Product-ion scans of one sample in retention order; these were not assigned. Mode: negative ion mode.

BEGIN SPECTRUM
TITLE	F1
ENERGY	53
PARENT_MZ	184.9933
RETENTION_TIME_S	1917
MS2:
114.992 ... 302
97.917 ... 181
91.994 ... 320
91.989 ... 286
68.996 ... 1000
END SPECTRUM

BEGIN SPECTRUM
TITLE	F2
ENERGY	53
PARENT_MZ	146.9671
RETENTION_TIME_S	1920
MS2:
61.988 ... 1000
END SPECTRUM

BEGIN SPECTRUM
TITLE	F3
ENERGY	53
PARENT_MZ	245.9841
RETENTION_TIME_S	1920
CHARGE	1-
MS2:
61.988 ... 1000
END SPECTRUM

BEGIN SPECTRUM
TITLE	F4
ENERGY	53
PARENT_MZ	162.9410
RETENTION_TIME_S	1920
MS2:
61.988 ... 1000
END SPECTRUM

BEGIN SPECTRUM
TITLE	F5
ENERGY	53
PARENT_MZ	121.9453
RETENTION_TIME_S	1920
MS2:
61.988 ... 1000
END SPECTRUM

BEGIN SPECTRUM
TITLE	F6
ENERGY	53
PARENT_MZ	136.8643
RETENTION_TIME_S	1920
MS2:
136.864 ... 1000
91.993 ... 343
80.965 ... 216
65.999 ... 446
END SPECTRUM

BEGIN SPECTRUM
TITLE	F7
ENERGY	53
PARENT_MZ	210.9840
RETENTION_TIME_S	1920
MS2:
140.922 ... 330
124.994 ... 341
91.991 ... 1000
68.996 ... 424
65.940 ... 258
59.000 ... 236
END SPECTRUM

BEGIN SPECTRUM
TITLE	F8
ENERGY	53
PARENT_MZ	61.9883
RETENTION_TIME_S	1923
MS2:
61.988 ... 1000
END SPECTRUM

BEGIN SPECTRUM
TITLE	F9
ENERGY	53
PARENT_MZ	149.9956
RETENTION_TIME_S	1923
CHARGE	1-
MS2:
149.996 ... 1000
106.994 ... 174
106.006 ... 452
91.782 ... 141
86.582 ... 150
50.127 ... 129
END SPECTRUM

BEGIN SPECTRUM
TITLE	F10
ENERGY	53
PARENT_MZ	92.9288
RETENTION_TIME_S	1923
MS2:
92.929 ... 742
65.999 ... 332
65.015 ... 1000
END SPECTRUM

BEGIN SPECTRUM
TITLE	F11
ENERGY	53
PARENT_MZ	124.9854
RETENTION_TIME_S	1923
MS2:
96.961 ... 87
91.990 ... 41
79.818 ... 31
72.590 ... 34
61.988 ... 1000
END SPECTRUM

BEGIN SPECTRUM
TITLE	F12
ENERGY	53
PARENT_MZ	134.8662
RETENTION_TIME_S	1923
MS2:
134.867 ... 1000
92.026 ... 246
91.991 ... 133
65.015 ... 92
62.050 ... 73
END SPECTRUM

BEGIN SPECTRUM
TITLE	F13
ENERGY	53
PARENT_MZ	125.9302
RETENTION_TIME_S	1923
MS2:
125.930 ... 1000
91.991 ... 453
65.999 ... 288
61.989 ... 217
61.934 ... 156
END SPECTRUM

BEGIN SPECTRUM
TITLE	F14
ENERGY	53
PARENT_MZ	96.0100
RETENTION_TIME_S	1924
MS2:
96.010 ... 311
68.014 ... 1000
66.036 ... 117
50.003 ... 532
END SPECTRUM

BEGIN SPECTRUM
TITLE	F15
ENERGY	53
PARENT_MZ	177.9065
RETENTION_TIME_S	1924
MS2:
93.085 ... 232
91.990 ... 223
67.096 ... 193
61.988 ... 1000
END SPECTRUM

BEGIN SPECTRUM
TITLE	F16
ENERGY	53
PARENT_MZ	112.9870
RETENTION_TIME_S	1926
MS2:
112.987 ... 34
68.996 ... 1000
END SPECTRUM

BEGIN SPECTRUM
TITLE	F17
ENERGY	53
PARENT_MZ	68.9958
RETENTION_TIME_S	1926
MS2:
50.625 ... 1000
END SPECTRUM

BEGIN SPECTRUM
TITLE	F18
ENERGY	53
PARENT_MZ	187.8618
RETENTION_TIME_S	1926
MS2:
173.877 ... 133
159.881 ... 350
141.870 ... 528
61.988 ... 1000
END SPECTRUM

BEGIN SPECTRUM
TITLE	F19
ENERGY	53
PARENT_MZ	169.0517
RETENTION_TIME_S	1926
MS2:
92.874 ... 448
91.989 ... 665
83.015 ... 1000
67.019 ... 427
END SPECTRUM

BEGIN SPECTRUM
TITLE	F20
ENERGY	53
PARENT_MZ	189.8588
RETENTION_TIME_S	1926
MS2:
171.825 ... 186
161.877 ... 383
143.867 ... 539
91.993 ... 255
61.988 ... 1000
58.893 ... 146
END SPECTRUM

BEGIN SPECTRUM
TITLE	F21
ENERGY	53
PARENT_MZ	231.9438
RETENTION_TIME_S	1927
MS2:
151.107 ... 57
99.927 ... 138
91.990 ... 53
88.106 ... 52
86.045 ... 40
61.988 ... 1000
61.938 ... 43
END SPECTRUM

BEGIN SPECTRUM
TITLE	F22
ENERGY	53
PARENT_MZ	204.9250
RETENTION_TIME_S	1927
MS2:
169.697 ... 91
144.444 ... 85
85.763 ... 70
61.988 ... 1000
58.304 ... 72
52.867 ... 73
END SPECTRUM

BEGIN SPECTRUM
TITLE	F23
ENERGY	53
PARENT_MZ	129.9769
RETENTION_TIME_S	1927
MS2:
124.777 ... 123
116.214 ... 127
95.396 ... 118
91.992 ... 224
81.498 ... 132
79.499 ... 117
79.302 ... 113
69.964 ... 100
61.988 ... 1000
END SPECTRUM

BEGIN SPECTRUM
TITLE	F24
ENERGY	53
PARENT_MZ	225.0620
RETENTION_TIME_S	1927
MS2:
221.795 ... 885
212.507 ... 819
196.621 ... 878
174.995 ... 872
168.751 ... 893
156.379 ... 1000
137.716 ... 965
125.633 ... 813
121.431 ... 811
91.151 ... 767
72.423 ... 754
69.110 ... 796
63.745 ... 913
51.288 ... 701
END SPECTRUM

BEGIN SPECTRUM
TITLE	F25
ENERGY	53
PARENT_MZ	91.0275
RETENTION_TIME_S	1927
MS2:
75.855 ... 927
75.332 ... 1000
70.504 ... 958
52.321 ... 798
END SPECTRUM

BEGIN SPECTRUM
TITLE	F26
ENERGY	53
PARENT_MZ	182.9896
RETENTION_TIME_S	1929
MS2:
112.987 ... 266
68.996 ... 1000
END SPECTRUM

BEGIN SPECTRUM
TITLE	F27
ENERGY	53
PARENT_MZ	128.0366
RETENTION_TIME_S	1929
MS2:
128.037 ... 1000
91.993 ... 194
51.058 ... 113
END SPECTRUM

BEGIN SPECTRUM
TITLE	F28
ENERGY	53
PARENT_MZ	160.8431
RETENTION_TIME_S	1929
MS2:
160.844 ... 1000
121.559 ... 220
101.389 ... 198
65.888 ... 152
55.545 ... 182
END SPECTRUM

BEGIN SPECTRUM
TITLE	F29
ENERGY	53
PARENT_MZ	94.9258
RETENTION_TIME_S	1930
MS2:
94.926 ... 1000
86.442 ... 468
69.926 ... 368
60.250 ... 359
50.918 ... 356
END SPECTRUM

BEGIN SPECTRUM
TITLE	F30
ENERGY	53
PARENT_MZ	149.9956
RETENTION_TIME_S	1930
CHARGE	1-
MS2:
135.168 ... 445
100.180 ... 476
91.992 ... 1000
63.802 ... 453
60.096 ... 415
52.183 ... 443
END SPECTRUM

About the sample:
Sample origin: Mus musculus
Instrument: Thermo Q Exactive Orbitrap
Preparation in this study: Duodenal content extracted with acetone/acetonitrile/methanol with amino acid internal standards; HILIC (ZIC-HILIC) LC-MS/MS on Q Exactive Orbitrap, polarity switching, data-dependent MS2; QC-based normalization.
Study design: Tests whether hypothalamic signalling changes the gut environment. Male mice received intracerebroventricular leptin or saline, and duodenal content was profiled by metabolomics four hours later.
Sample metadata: material: duodenum intestinal content; chromatography: HILIC; Merck SeQuant ZIC-HILIC (150 x 2.1 mm, 5 µm)
Project: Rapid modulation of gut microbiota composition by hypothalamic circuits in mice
